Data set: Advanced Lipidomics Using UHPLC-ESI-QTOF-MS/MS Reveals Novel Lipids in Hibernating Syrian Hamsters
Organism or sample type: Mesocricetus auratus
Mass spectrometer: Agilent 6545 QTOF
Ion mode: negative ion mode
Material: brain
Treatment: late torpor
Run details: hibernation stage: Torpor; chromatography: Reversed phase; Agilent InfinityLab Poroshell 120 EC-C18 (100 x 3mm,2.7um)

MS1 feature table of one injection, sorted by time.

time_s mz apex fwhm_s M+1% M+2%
927 503.205 9.1e2 88 - -
928 486.972 2.2e3 333 - -
928 348.013 1.4e3 41 - -
928 461.335 9.6e2 213 - -
929 481.025 1.2e3 61 - -
929 693.278 8.1e2 217 - -
930 132.922 2.5e3 337 - -
930 801.012 8.4e2 7 - -
932 605.022 1.5e3 187 - -
934 470.031 2.3e3 330 - -
934 221.153 8.4e2 121 - -
936 304.046 1.3e3 130 - -
936 446.963 9.0e2 9 - -
936 1020.959 8.6e2 28 63 -
936 700.480 8.1e2 161 - -
937 526.988 2.2e3 315 - -
937 298.155 1.3e3 218 - -
937 388.028 2.6e3 345 - -
937 976.927 1.1e3 8 61 -
938 983.994 1.2e3 354 - -
941 364.957 9.0e2 40 - -
941 263.011 1.1e3 42 - -
942 731.002 8.7e2 8 - -
944 169.086 8.0e2 44 - -
945 427.017 3.1e3 342 - -
945 101.002 1.4e3 3 - -
945 353.202 1.2e3 88 - -
945 566.999 8.7e2 23 - -
946 242.175 1.2e3 321 - -
946 482.297 8.2e2 4 - -
948 591.020 8.6e2 9 - -
952 690.997 1.8e3 325 - -
952 180.014 8.6e2 13 - -
952 872.948 8.1e2 82 - -
952 446.964 1.1e3 15 - -
953 389.999 1.3e3 286 - -
954 288.994 8.0e2 25 - -
955 940.953 1.0e3 4 - -
957 269.211 2.0e3 381 - -
958 622.982 8.5e2 302 - -
958 552.028 8.6e2 106 - -
959 692.968 1.6e3 292 - -
959 213.149 8.4e2 55 - -
961 340.329 8.6e2 312 - -
962 279.231 1.8e3 344 - -
962 407.186 1.9e3 357 - -
962 143.021 1.1e3 34 - -
964 552.025 8.1e2 6 - -
964 842.962 9.2e2 24 - -
965 444.983 1.9e3 306 - -
965 890.700 8.4e2 16 - -
966 402.998 1.3e3 193 - -
967 832.931 8.3e2 280 - -
968 482.297 8.5e2 12 - -
968 552.030 1.0e3 23 - -
971 419.238 1.9e3 358 - -
971 940.952 1.0e3 3 - -
974 265.146 3.5e3 358 - -
977 816.959 1.9e3 311 - -
978 236.077 5.3e3 368 - -
978 771.016 1.8e3 313 - -
979 362.980 1.8e3 312 - -
979 475.173 9.3e2 119 - -
979 181.991 8.2e2 18 - -
980 299.257 1.3e3 353 - -
980 240.969 9.2e2 4 - -
982 568.975 2.5e3 312 - -
982 313.167 1.3e3 56 - -
984 790.945 9.3e2 243 - -
985 608.992 2.1e3 325 - -
986 997.012 2.0e3 348 - -
986 801.010 9.4e2 29 - -
986 634.022 8.3e2 16 - -
987 127.075 8.3e2 29 - -
988 1051.945 8.5e2 314 - -
992 255.196 8.1e2 4 - -
994 591.019 1.1e3 36 - -
995 306.025 1.9e3 336 - -
996 257.238 2.9e3 401 - -
996 650.978 1.9e3 313 - -
997 309.172 2.1e3 338 - -
998 773.002 1.1e3 79 - -
998 828.978 8.5e2 151 - -
999 942.003 8.1e2 28 - -
1000 485.001 1.7e3 328 - -
1001 194.081 8.6e2 87 - -
1001 482.297 8.7e2 18 - -
1002 199.006 9.4e2 120 - -
1003 704.986 9.4e2 70 - -
1003 119.946 1.2e3 113 - -
1004 441.032 3.6e3 340 - -
1005 605.022 1.4e3 133 - -
1006 595.994 1.4e3 288 - -
1007 297.152 5.0e3 346 - -
1007 860.924 1.1e3 215 - -
1007 322.966 1.8e3 297 - -
1007 446.963 1.2e3 112 - -
1009 734.963 1.0e3 126 - -
1009 446.968 8.3e2 6 - -
1010 842.963 8.3e2 79 - -
1011 652.971 8.7e2 203 - -
1013 806.987 1.1e3 349 - -
1015 313.166 1.1e3 80 - -
1016 345.014 3.0e3 345 - -
1016 319.015 1.1e3 94 - -
1016 239.127 8.3e2 24 - -
1017 495.441 8.7e2 154 - -
1017 746.975 8.0e2 126 - -
1018 853.000 9.5e2 310 - -
1020 591.017 9.0e2 19 - -
1020 552.025 8.6e2 3 - -
1023 340.202 4.0e3 339 - -
1023 567.002 8.0e2 19 - -
1024 552.028 9.0e2 51 - -
1025 774.969 2.5e3 312 - -
1025 570.972 9.8e2 311 - -
1025 595.023 8.9e2 299 - -
1027 118.969 2.0e3 284 - -
1029 200.946 8.3e2 17 - -
1030 173.080 8.1e2 49 - -
1030 404.969 8.2e2 126 - -
1032 142.019 4.1e3 351 - -
1032 788.966 8.4e2 37 - -
1034 758.999 1.6e3 185 - -
1037 734.962 1.1e3 68 - -
1037 482.297 8.5e2 8 - -
1038 647.027 2.7e3 330 - -
1042 591.013 9.5e2 28 - -
1044 113.022 1.5e3 77 - -
1044 677.996 9.5e2 300 - -
1044 127.075 8.1e2 56 - -
1045 265.007 2.6e3 312 - -
1047 940.954 1.1e3 4 - -
1048 187.096 1.6e3 124 - -
1048 483.021 2.6e3 323 - -
1050 221.153 8.4e2 72 - -
1051 482.297 8.1e2 17 - -
1056 898.962 1.3e3 303 - -
1056 430.016 9.5e2 164 - -
1056 186.112 8.8e2 15 - -
1057 804.935 1.1e3 80 - -
1058 200.946 9.2e2 20 - -
1058 591.020 9.1e2 17 - -
1059 237.080 8.6e2 45 - -
1060 183.004 3.3e3 318 - -
1064 324.963 8.3e2 22 - -
1065 200.946 9.9e2 18 - -
1066 513.990 1.4e3 316 - -
1069 404.267 8.0e2 9 - -
1069 101.001 1.4e3 9 - -
1070 693.971 1.0e3 204 - -
1070 433.318 8.8e2 31 - -
1072 446.965 1.1e3 10 - -
1072 872.947 8.1e2 68 - -
1073 776.962 1.1e3 265 - -
1073 814.987 2.2e3 311 - -
1075 842.964 8.9e2 32 - -
1075 139.005 8.2e2 182 - -
1075 461.335 8.2e2 117 - -
1076 689.015 1.2e3 306 - -
1076 800.015 1.9e3 301 - -
1076 813.007 1.6e3 159 - -
1077 880.997 1.6e3 299 - -
1077 101.933 7.2e3 346 - -
1077 429.013 5.5e3 332 - -
1077 115.919 5.0e3 343 - -
1077 635.008 2.2e3 279 - -
1077 938.988 1.5e3 290 - -
1077 839.024 1.3e3 49 - -
1077 896.984 1.3e3 309 - -
1077 895.008 1.2e3 300 - -
1077 773.001 1.1e3 85 - -
1078 717.010 6.5e3 291 19 -
1078 757.020 5.5e3 165 19 -
1078 923.004 5.1e3 24 25 -
1078 551.022 5.0e3 331 18 -
1078 924.979 4.2e3 6 26 -
1078 964.992 2.5e3 3 - -
1078 856.973 2.1e3 300 - -
1078 900.942 1.5e3 297 - -
1078 844.949 1.5e3 124 - -
1078 1046.995 1.4e3 6 - -
1078 1170.987 1.4e3 3 - -
1078 1128.993 1.1e3 4 - -
1078 884.964 2.7e3 71 31 17
1078 1088.981 1.6e3 4 - -
1078 882.979 1.3e3 269 - -
1078 131.034 1.1e3 11 - -
1078 1252.987 1.0e3 3 - -
1078 842.975 8.4e2 4 - -
1078 341.107 8.1e2 4 - -
1079 471.002 2.0e3 5 - -
1079 430.987 1.7e3 5 - -
1079 512.990 1.1e3 6 - -
1079 554.978 9.5e2 6 - -
1079 862.970 8.8e2 2 - -
1079 678.970 8.3e2 2 - -
1079 842.591 4.3e3 2 51 -
1079 492.970 3.4e3 4 - -
1079 574.973 2.6e3 4 - -
1079 816.575 2.5e3 4 56 -
1079 656.975 2.4e3 4 - -
1079 844.605 2.2e3 2 51 -
1079 553.005 2.0e3 9 - -
1079 1039.924 1.8e3 6 - -
1079 870.622 1.7e3 2 52 -
1079 780.966 1.6e3 4 31 -
1079 388.999 1.3e3 6 - -
1079 676.996 1.1e3 6 - -
1079 856.606 1.0e3 2 - -
1079 308.888 9.9e2 2 - -
1079 830.590 9.2e2 2 - -
1079 904.956 9.2e2 4 - -
1079 348.984 9.1e2 5 - -
1079 390.891 8.4e2 3 - -
1079 134.989 8.3e2 6 - -
1080 184.896 3.5e3 4 - -
1080 1020.024 3.3e3 3 17 -
1080 306.996 3.1e3 3 - -
1080 410.966 2.5e3 4 - -
1080 698.964 2.5e3 4 - -
1080 204.972 1.5e3 4 - -
1080 224.912 1.5e3 3 - -
1080 101.002 1.5e3 4 - -
1080 328.964 1.2e3 4 - -
1080 186.897 1.2e3 3 - -
1080 188.899 1.2e3 2 - -
1080 680.916 9.1e2 4 - -
1080 822.955 8.4e2 4 - -
1080 126.058 4.1e3 4 - -
1080 145.050 1.2e3 6 - -
1080 528.965 1.2e3 264 - -
1080 616.960 1.2e3 4 - -
1080 186.018 1.0e3 3 - -
1080 142.940 9.8e2 3 - -
1080 266.981 8.5e2 4 - -
1080 185.898 8.4e2 3 - -
1080 762.919 8.0e2 4 - -
1081 116.928 6.0e3 11 - -
1081 187.014 1.8e3 3 - -
1081 268.928 1.4e3 4 - -
1081 106.990 1.2e3 4 - -
1081 215.046 9.8e2 3 - -
1081 598.913 9.1e2 3 - -
1081 886.910 8.2e2 4 - -
1081 169.983 8.1e2 4 - -
1081 120.923 3.0e3 6 16 -
1081 117.019 1.6e3 10 - -
1081 610.967 1.3e3 191 - -
1082 200.945 2.8e3 4 - -
1082 282.949 2.2e3 5 - -
1082 364.952 1.6e3 4 - -
1082 472.975 9.0e2 13 - -
1082 151.996 4.9e3 3 - -
1082 178.841 2.0e3 6 - -
1082 176.843 1.5e3 6 - -
1082 172.998 1.4e3 4 - -
1082 149.979 1.2e3 4 - -
1082 172.002 8.8e2 3 - -
1082 260.874 8.5e2 3 - -
1082 222.791 8.4e2 8 - -
1083 192.973 8.2e2 4 - -
1083 180.839 9.7e2 5 - -
1084 111.005 2.0e3 12 - -
1084 228.938 2.6e3 11 15 -
1085 184.944 3.5e3 6 - -
1085 244.911 9.7e2 8 - -
1085 185.944 9.1e2 4 - -
1088 469.007 8.3e2 20 - -
1099 268.928 1.4e3 30 - -
